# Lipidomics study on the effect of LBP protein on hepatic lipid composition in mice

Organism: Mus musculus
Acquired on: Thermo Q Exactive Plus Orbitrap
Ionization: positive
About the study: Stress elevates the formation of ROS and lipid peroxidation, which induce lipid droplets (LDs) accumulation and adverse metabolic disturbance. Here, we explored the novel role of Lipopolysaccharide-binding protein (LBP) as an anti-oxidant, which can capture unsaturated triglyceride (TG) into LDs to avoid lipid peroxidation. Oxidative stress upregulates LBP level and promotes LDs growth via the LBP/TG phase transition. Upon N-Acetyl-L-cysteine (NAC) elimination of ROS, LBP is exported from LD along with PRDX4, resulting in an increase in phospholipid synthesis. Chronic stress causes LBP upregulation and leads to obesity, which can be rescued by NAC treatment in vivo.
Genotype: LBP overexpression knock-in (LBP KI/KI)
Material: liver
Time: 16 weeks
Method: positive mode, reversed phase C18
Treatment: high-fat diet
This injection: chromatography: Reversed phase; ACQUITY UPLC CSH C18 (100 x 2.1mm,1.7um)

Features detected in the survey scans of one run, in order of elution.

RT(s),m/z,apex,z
180,1027.6748,1.3e5,1
180,540.4494,1.1e5,-
180,297.2913,9.6e4,-
180,228.2698,8.1e4,-
182,554.1783,3.1e5,1
182,260.2386,1.6e5,-
182,371.1029,1.3e5,-
182,1005.6934,1.3e5,-
182,496.4233,1.1e5,-
182,267.2331,1.1e5,-
182,711.5084,1.1e5,2
182,370.3696,9.6e4,-
182,1049.6575,8.7e4,-
182,246.1823,8.1e4,-
183,537.5382,1.2e5,-
183,689.4962,9.7e4,-
185,464.3156,3.2e5,1
185,985.6280,1.6e5,1
185,603.2263,1.1e5,-
185,662.2667,9.6e4,-
186,526.2908,1.3e6,1
186,588.2617,4.6e5,1
186,566.2794,4.1e5,1
186,963.6458,3.3e5,1
186,594.2790,3.0e5,-
186,520.2837,2.6e5,1
186,656.2497,1.9e5,-
186,624.2590,1.3e5,-
186,342.3106,1.2e5,-
186,1007.6081,1.0e5,-
187,542.2646,1.8e5,-
187,247.2432,1.2e5,-
187,604.2342,1.1e5,-
187,667.4826,1.1e5,2
189,270.3168,5.9e5,1
189,407.2602,2.4e5,1
189,441.2557,1.2e5,-
189,645.4700,1.2e5,2
190,563.5539,1.5e6,1
190,265.2539,4.7e5,1
190,366.2333,4.6e5,1
190,468.4077,8.7e4,-
190,426.2915,8.6e4,-
190,623.4566,7.8e4,2
191,508.3426,2.9e5,1
191,382.2057,1.0e5,-
193,255.9454,9.9e4,-
194,304.2625,3.1e5,1
196,388.3955,9.9e4,-
196,601.4432,9.9e4,2
196,350.2558,8.9e4,-
197,418.2189,7.6e4,-
200,408.3105,1.9e6,1
200,424.2845,6.4e5,1
200,226.1814,1.9e5,-
200,266.1741,1.3e5,-
200,209.1548,1.2e5,-
200,211.1704,1.2e5,-
200,445.3768,1.1e5,-
200,411.1838,9.8e4,-
200,479.1719,9.4e4,-
200,473.4338,7.7e4,-
200,362.3048,7.7e4,-
201,228.1971,2.0e6,1
201,431.3865,1.9e6,1
201,284.2959,8.6e5,1
201,250.1791,4.1e5,1
201,227.2130,2.8e5,-
201,270.2441,1.4e5,-
201,210.1865,1.3e5,-
202,332.9495,8.3e4,-
205,298.3119,1.4e5,-
205,384.3642,1.4e5,1
209,510.3951,9.5e4,1
210,538.3900,4.6e5,1
215,394.2187,7.9e4,-
216,466.3321,1.5e5,1
218,431.3867,1.3e6,1
218,408.3106,9.0e5,1
218,424.2847,5.5e5,1
218,250.1792,3.7e5,1
218,266.1743,1.1e5,-
218,444.3829,9.1e4,-
219,228.1972,1.2e6,1
219,244.1922,3.8e5,-
219,430.3666,3.1e5,1
219,445.3770,2.0e5,1
226,298.3120,3.1e5,1
227,678.4751,2.1e5,1
231,491.4600,2.8e5,1
233,531.4527,1.9e5,1
248,895.7191,7.8e4,-
250,467.4598,1.9e5,1
251,552.3125,7.7e4,-
254,791.5650,7.7e4,-
255,552.4056,4.6e5,1
255,461.4101,1.2e5,1
257,439.4282,3.5e5,1
257,747.5382,1.3e5,2
257,769.5518,1.0e5,2
